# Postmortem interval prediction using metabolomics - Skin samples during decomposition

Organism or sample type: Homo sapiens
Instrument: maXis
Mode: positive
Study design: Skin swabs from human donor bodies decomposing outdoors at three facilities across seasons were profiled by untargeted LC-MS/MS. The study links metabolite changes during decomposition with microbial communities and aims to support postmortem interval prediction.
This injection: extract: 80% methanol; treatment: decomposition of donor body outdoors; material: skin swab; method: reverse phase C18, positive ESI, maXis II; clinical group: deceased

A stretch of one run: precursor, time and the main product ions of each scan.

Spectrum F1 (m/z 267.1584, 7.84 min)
97.0977 100
167.1015 92
231.1278 89
250.1599 74
249.1302 62
124.1246 53
265.2623 50
249.2541 48
135.1136 23

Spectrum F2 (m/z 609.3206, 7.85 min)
609.3167 100
297.2244 27
553.2713 20
99.0805 16
479.2672 15
275.1995 14
312.2363 13
277.2168 12
607.4586 12
241.1832 11
554.2416 11
324.2581 11
151.1106 10
289.2144 10
457.2375 10
571.3739 10
590.4888 10
281.1640 10
261.2249 9
237.1775 8
573.4465 8
149.1339 8
527.4272 8
268.1519 8
294.2017 8
324.3059 8
442.1602 8
592.4641 8
349.1266 8
311.2140 8
127.1423 8
239.2481 8
295.2096 7
333.1148 7
433.1871 7
591.2761 7

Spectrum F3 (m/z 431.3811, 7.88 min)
413.3778 100
414.3814 53
413.3448 42
395.3620 27
429.3511 20
241.2014 14
393.3333 14
184.1107 13
304.2306 12
105.0510 12
233.1846 12
221.2089 12
177.0928 11
396.3784 11
108.0855 11
187.1459 10
203.1754 10
152.1078 9
120.0680 9
240.2493 9
287.2643 9
393.3866 9
160.1189 9
415.2919 9
273.2601 8
404.2913 8
137.0900 8
162.0689 8
412.3434 8
227.1792 8
385.3643 8
113.1354 8
199.0803 8
339.3035 8
415.3234 7
275.2812 7

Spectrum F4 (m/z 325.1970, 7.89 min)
325.1975 100
247.2361 4
247.1937 3
269.1508 3
265.2539 2
239.2096 2
283.2461 2
323.2709 2
265.2161 2
266.2546 2
97.0985 2
100.0826 2
323.2216 2
125.0824 2
97.0648 2
95.0875 2
185.0237 2
284.2556 2
217.1255 2
165.1606 1
227.1785 1
267.1017 1
323.1101 1
210.9974 1

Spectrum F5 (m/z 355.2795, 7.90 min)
355.2794 100
280.2617 18
165.1520 15
226.0667 15
253.2572 12
183.1534 11
230.1218 11
338.3029 8
339.3463 8
349.3075 8
195.1499 6
331.2828 5

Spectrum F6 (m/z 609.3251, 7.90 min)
609.3231 100
607.4172 35
479.2579 24
293.2145 22
591.4501 17
162.1003 16
255.1575 16
295.1414 16
297.2380 16
607.4686 16
365.1368 15
592.4059 15
279.2295 14
117.0885 14
133.0706 14
423.3069 14
479.3936 14
239.2435 13
265.2366 13
422.3528 13
509.2520 13
350.0186 13
149.1397 13
298.1589 13
177.1562 12
182.0902 12
312.1744 12
169.1011 12
265.2029 12
397.2702 12
497.1985 12
294.2007 12
591.0209 12
353.2473 12
378.2678 12
574.4521 11

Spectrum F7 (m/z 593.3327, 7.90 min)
537.2745 100
257.1839 57
224.1377 54
148.0520 52
91.0586 47
299.2635 47
277.2214 46
207.1354 44
415.2599 44
245.1666 43
365.1426 43
280.1701 41
379.2371 41
508.2213 41
227.0886 40
279.1710 40
280.2243 40
315.3000 39
231.0413 38
591.4086 38
195.1426 37
197.1911 37
255.0117 37
279.2273 37
185.1380 36
275.1738 36
590.4979 36
591.4748 36
135.1190 35
590.4576 35
591.2801 35
553.2980 34
293.2049 33
511.4173 32
590.8802 32
466.2992 31

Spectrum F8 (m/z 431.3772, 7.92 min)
413.3848 100
429.3087 55
429.3619 43
163.1065 32
161.0925 31
177.1279 30
187.1196 30
133.0942 29
414.3652 28
135.1200 26
272.1975 26
212.1461 25
398.3391 23
165.0904 23
301.2732 22
159.1099 21
370.3513 21
262.2689 21
175.1095 21
189.1620 21
193.1881 21
356.3022 20
189.1458 18
253.1976 18
261.1991 18
326.2889 18
137.0910 17
365.1287 17
213.1552 16
393.3255 16
377.2300 16
219.1491 15
429.2670 15
389.2839 15
411.3171 15
397.3599 14

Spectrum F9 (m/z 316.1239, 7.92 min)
149.0617 100
239.2383 22
150.0618 16
83.0851 15
279.1893 11
136.1225 10
105.0267 7
297.0800 7
297.2839 6
314.2943 6
106.0114 5
149.0105 5
150.0420 5
298.2667 4
122.9602 3

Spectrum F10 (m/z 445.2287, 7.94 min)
443.3406 100
427.3567 60
390.1535 46
212.1588 45
196.1225 43
425.3387 43
199.1161 40
409.3538 36
121.1007 36
243.1748 33
287.2020 33
231.1712 32
150.1146 30
165.0131 30
201.1334 30
398.3371 30
301.2096 29
442.3091 28
149.0210 28
287.0946 28
169.0765 26
428.2292 26
389.1723 26
173.1332 24
443.4248 24
311.2211 24
367.2947 24
177.1590 23
315.1413 23
207.1878 22
288.1991 22
417.3335 22
442.3884 22
122.1033 22
152.0665 22
265.2292 22

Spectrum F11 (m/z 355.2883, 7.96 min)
331.3116 100
335.2309 66
332.2943 33
345.0061 31
277.1968 31
353.2255 24
271.0988 22
222.0506 14

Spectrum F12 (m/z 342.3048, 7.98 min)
265.2507 100
163.0768 96
247.2462 34
342.3047 32
323.2831 24
265.2131 20
135.1137 18
121.0945 17
266.2304 15
105.0351 15
248.2479 15
163.1484 14
164.0817 14
249.2439 13
266.2527 13
109.0976 11
137.1315 8
99.0011 7
129.0823 7
196.0959 7
149.1310 7
164.1550 7
265.1834 7
93.0697 7
111.1139 7
150.1414 7
165.1646 7
139.1139 6
285.2644 6
299.2603 6
207.2096 5
267.2443 5
141.1542 5
164.1051 5
324.2926 5
195.1750 5

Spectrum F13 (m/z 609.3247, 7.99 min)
607.3326 100
551.2918 24
297.2437 23
607.2548 19
109.1050 19
285.2441 19
351.2180 18
278.2155 16
479.2691 15
284.2291 15
189.1126 15
175.1178 14
274.2130 14
207.1428 13
173.1225 12
607.2084 12
133.0975 12
185.1254 12
607.4371 12
102.0681 11
174.1119 11
349.2469 11
495.2467 11
280.2366 11
294.9307 11
549.4076 11
181.0633 11
265.1523 11
267.1505 11
305.1335 11
317.2058 11
591.5233 11
186.1341 10
234.1867 10
312.1953 10
117.0876 10

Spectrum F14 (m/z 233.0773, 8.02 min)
233.0766 100
233.0493 14
233.2388 2
233.0143 2

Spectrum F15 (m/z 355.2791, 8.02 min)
355.2750 100
353.2650 30
332.3017 17
353.3144 16
261.2354 14
331.3004 14
313.2890 13
142.1211 12
265.1790 12
332.2568 11
349.3149 11
335.3300 11
353.2332 9
314.1912 8
337.2648 7
236.9304 6
281.1634 5
183.1351 5
200.7744 3
191.1813 3

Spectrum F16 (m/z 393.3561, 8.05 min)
199.1479 100
201.1625 80
159.1059 58
323.2856 54
296.2618 54
293.2191 52
97.1038 51
139.1508 50
155.0901 50
173.1374 50
95.0880 44
139.1351 44
273.2324 44
337.0974 44
93.0725 43
237.1603 43
171.0975 43
109.0972 42
391.2751 41
173.1149 39
227.1718 39
83.0860 35
187.1547 35
142.0920 35
147.1228 35
213.1537 35
157.0972 33
319.2986 33
241.1938 31
272.1948 31
377.3393 30
189.1634 29
219.2136 27
375.3209 25
239.1672 22

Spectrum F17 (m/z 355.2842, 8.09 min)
355.2810 100
353.2991 26
331.2720 15
331.3019 14
261.2249 13
117.0636 11
131.0917 10
307.2355 10
113.0764 9
160.0173 9
183.1559 8
299.2419 8
283.2109 8
149.0864 3

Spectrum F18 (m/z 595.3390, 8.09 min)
593.3486 100
178.1525 96
593.4872 92
539.2953 89
211.0942 81
294.1417 80
167.1034 73
437.3555 70
275.1769 69
179.1417 68
286.1168 67
272.1501 64
350.2787 64
337.0834 62
263.2305 61
182.1588 58
341.2314 58
576.4633 58
291.2090 57
443.6722 57
419.2564 56
476.3000 56
195.1046 50
325.1895 50
394.2809 50
592.4894 50
593.2709 49
519.3256 48
231.0977 45
308.2359 45
314.2589 45
539.2667 45
540.1722 45
540.2601 44
548.4667 43
541.3188 42

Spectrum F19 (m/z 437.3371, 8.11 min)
247.1654 100
250.2109 92
127.0443 91
163.1293 88
399.3282 87
235.2131 83
179.0623 81
435.3787 80
195.1405 73
175.1565 71
373.2821 69
390.3368 69
123.1182 68
159.0821 68
170.0400 68
267.1950 65
275.2682 63
420.3394 63
419.3163 60
251.2481 56
261.1479 55
435.3106 55
153.0537 51
396.3090 51
201.1456 48
421.3697 48
395.3487 45
287.2375 40
291.2556 39
435.2793 36
391.3261 35
395.2844 32
173.1212 29
187.1153 28
419.2614 24

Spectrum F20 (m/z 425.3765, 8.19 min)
407.3673 100
217.1866 93
95.0833 74
180.9945 72
408.3404 61
191.1713 58
175.1454 58
423.1980 58
97.0969 55
125.0572 54
205.1810 53
137.1244 53
259.2444 53
231.2006 51
109.0988 48
258.2296 46
423.3142 46
192.1874 45
349.1826 44
174.1488 43
150.1342 43
161.1104 43
238.0460 41
406.3331 41
206.1983 38
255.0459 38
201.1639 38
368.1899 37
95.0308 36
203.1750 36
173.0828 35
408.2859 35
115.0715 35
135.1124 35
218.1835 35
263.2696 35

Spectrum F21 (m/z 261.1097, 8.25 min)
261.1103 100
127.0800 4

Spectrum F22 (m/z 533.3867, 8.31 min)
251.1230 100
239.1882 58
282.2579 55
195.0947 52
229.1392 49
128.1549 47
187.1523 41
287.2594 41
223.1288 40
244.1675 40
531.4059 35
530.3763 33
147.1217 32
530.4573 32
289.1824 32
527.7820 32
250.1498 31
531.2470 29
391.2838 29
319.2627 28
281.3065 26
278.1317 24
263.1698 23
430.3735 20
493.2704 20
524.5336 19
397.3601 12
445.0670 11
279.2379 10
517.3721 8

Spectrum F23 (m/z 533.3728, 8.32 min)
277.2177 100
279.2321 85
356.2808 85
195.0913 83
135.1238 70
513.4202 67
308.2592 63
387.2723 62
189.1136 55
325.1318 53
531.3495 53
339.2788 51
531.2864 51
241.2050 46
323.3018 46
403.3344 45
229.1098 44
518.3582 40
351.2341 33
249.1351 32
410.3526 29
531.4149 25
179.0952 21
333.2327 15

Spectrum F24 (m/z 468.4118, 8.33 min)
168.1387 100
186.1449 33
450.3892 29
451.4205 13
97.0983 12
187.1351 12
450.3494 12
451.3905 11
219.1640 11
99.0418 10
169.1363 10
150.0604 10
259.1758 9
371.3560 9
95.0806 9
295.2740 9
449.3920 9
189.1266 8
195.1425 7
466.3795 7
277.1452 6
447.4222 6
207.2060 5
466.3312 5
449.3268 5
450.7849 3

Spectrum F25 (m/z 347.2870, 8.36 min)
347.2911 100
345.1744 16
331.1838 14
163.1455 12
173.1261 9

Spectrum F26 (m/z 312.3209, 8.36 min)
275.2745 100
135.1203 86
159.1164 66
173.1174 62
211.1725 57
295.2246 56
293.1901 55
107.0873 54
167.1339 48
275.2009 48
209.2336 37
310.2286 31
214.7533 28
279.1032 25

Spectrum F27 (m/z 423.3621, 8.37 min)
423.3560 100
327.2700 48
219.1763 31
177.1617 28
245.2262 24
175.1485 19
205.1945 19
95.0844 19
109.1033 15
217.1919 13
245.1826 13
328.2734 13
189.1331 12
180.9814 12
193.1571 11
133.1045 11
271.2445 11
339.2649 11
187.1547 9
231.1680 9
107.0864 8
259.1746 8
285.2534 8
189.1608 8
121.0985 8
199.1475 8
227.1800 8
165.1334 7
151.0591 7
231.1945 7
161.1163 7
174.1342 7
205.1261 7
325.2628 7
133.0757 6
327.2076 6

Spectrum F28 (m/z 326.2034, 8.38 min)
326.1999 100
233.2334 32
173.0978 31
97.1054 29
158.9694 25
285.2202 24
107.0810 20
185.1329 20
310.2798 19
181.1578 17
269.1369 16
91.9331 5

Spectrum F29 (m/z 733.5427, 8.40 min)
733.5399 100
175.1357 3
568.5154 2
135.1062 2
395.3698 2
731.4262 2
591.4498 2
569.4684 2
233.1540 2
421.3113 2
170.0866 2
550.5193 2
117.0916 2
142.9359 2
365.1458 2
546.4152 2
731.5412 2
365.1842 2
114.1399 2
309.2122 2
439.2952 1
193.1362 1
363.2092 1
276.1772 1
277.2088 1
592.4993 1
699.4639 1
730.5479 1
575.4694 1
112.0840 1
357.1889 1
165.0806 1
172.0363 1
411.2353 1
261.1283 1
262.1903 1

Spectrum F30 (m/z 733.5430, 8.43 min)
733.5425 100
117.0930 8
731.4637 5
115.0755 5
262.2035 4
731.5085 4
231.1561 3
291.2155 3
262.1187 3
645.3163 3
483.2790 2
521.2373 2
248.1566 2
233.1648 2
315.0560 2
157.1200 2
291.1583 2
175.1332 2
240.1768 2
467.2165 2
599.4596 2
679.3141 2
573.1014 2
731.5867 2
568.5010 2
337.1011 2
459.2403 2
452.1766 2
159.1449 2
542.4393 2
548.2382 2
551.5063 2
730.3964 2
451.3862 2
730.5529 2
101.0962 2

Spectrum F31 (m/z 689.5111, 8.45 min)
689.5137 100
297.0281 6
687.4807 6
297.0128 5
298.0300 5
315.0198 5
195.1439 4
227.1329 4
483.2195 3
561.3704 3
135.1028 3
249.9985 3
601.4434 3
614.3164 3
266.0530 3
435.1957 3
109.1003 3
599.4124 3
191.1327 3
291.2237 3
613.3716 3
163.0752 2
251.0002 2
313.2758 2
262.1853 2
87.0453 2
178.1594 2
671.4949 2
177.1396 2
338.0056 2
427.1735 2
415.2335 2
228.1320 2
299.0372 2
316.0336 2
338.0565 2

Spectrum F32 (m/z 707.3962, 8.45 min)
707.3939 100
705.5117 18
133.1053 14
365.1281 14
183.1174 14
263.0703 13
505.2768 13
297.0213 12
651.3246 12
475.1168 12
393.2935 12
173.0914 11
241.1939 11
633.3262 11
315.0110 11
385.2637 11
189.1103 10
704.4884 10
264.7081 9
565.4882 9
361.2642 9
419.2660 9
533.3771 9
200.1139 9
272.1796 9
361.1729 9
360.2126 9
239.9427 9
406.2881 9
559.2637 9
653.3654 9
366.1388 9
177.0880 8
281.1565 8
491.2515 8
689.4561 8

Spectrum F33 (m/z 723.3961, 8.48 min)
723.3941 100
667.3299 12
668.3323 9
611.2667 8
555.2000 6
465.2086 6
721.5299 5
720.4950 5
707.5034 5
521.2621 4
421.2209 4
537.1915 4
439.2725 4
509.3815 3
537.1632 3
703.5159 3
481.1397 3
181.1297 3
667.7215 3
177.0456 3
167.0727 3
331.2324 3
363.1552 3
593.3384 3
721.2454 3
347.1357 2
272.8080 2
247.2245 2
326.2094 2
421.3339 2
667.1978 2
557.3820 2
205.0372 2
546.2842 2
437.2101 2
149.1307 2

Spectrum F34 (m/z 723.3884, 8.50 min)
723.3922 100
611.2626 11
227.1342 10
667.3058 7
668.3452 7
509.3825 7
534.1919 6
720.4810 6
649.3265 6
667.3428 6
556.1788 6
439.2711 6
507.3720 5
187.1233 5
465.1958 5
239.1207 5
703.4784 5
676.5034 5
393.2688 5
667.2288 5
380.1451 5
554.1974 5
593.2586 5
665.3787 5
224.1664 4
319.9999 4
288.0812 4
440.2669 4
534.3344 4
491.4102 4
555.1635 4
661.5103 4
267.2588 4
289.0584 4
510.3725 4
594.3416 4

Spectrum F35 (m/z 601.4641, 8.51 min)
601.4647 100
157.0982 3
261.1067 2
361.2660 2
599.4240 2
175.0691 2
584.4528 2
335.2241 2
441.2143 2
222.1514 2
425.3865 2
199.1514 2
365.1343 2
531.3948 2
342.2075 2
313.2729 2
291.1974 1
205.0671 1
167.1070 1
581.4425 1
212.2322 1
278.1970 1
443.3371 1
598.4523 1
599.3979 1
413.3690 1
579.4656 1
369.3206 1
344.2320 1
470.3066 1
337.0706 1
419.1792 1
585.4686 1
514.9399 1
107.1107 1
563.4581 1

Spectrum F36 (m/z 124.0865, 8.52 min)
124.0884 100
123.0894 8
124.0416 5
123.9059 5

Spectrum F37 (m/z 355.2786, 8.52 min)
355.2787 100
353.1886 11
353.2643 9
268.2397 6

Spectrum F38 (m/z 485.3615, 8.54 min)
485.3596 100
483.3392 10
181.1245 5
125.1036 5
223.2038 4
352.2689 4
349.3413 3
326.3170 3
277.1690 3
409.3098 3
464.4249 3
422.2521 3
439.3617 2
167.0807 2
417.3864 2
483.2440 2
443.3947 2
465.3737 1

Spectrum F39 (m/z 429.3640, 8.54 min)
429.3699 100
411.3627 26
427.3580 13
411.3345 11
173.1315 10
271.2016 9
394.3745 8
175.1126 8
412.3624 7
95.0876 6
426.3622 6
149.0769 6
187.1502 5
229.1606 5
218.1425 5
253.1933 5
393.2997 5
147.1137 5
205.2046 5
363.1938 5
413.3613 5
159.1255 5
177.1237 5
93.0653 5
192.1829 4
243.1881 4
411.2538 4
271.2555 4
109.1037 4
123.0851 4
269.2295 4
339.2586 4
142.1330 4
97.1016 4
207.2001 4
185.1380 4

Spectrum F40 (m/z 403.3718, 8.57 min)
151.0945 100
403.3706 96
133.0847 52
163.0788 40
89.0596 30
367.3248 29
368.3499 26
107.0707 19
385.3347 19
401.3414 19
155.1835 19
275.2771 19
401.2439 19
185.1385 18
97.1042 17
287.2346 17
111.1147 16
133.0477 16
203.1823 16
152.0979 16
177.1380 15
386.3420 15
121.1040 14
194.1982 14
91.0731 13
386.6966 13
123.1276 12
267.2002 12
275.2224 11
387.3555 10
283.2256 9
401.2856 9
385.2896 8
138.8248 7
377.2736 7
306.2943 5
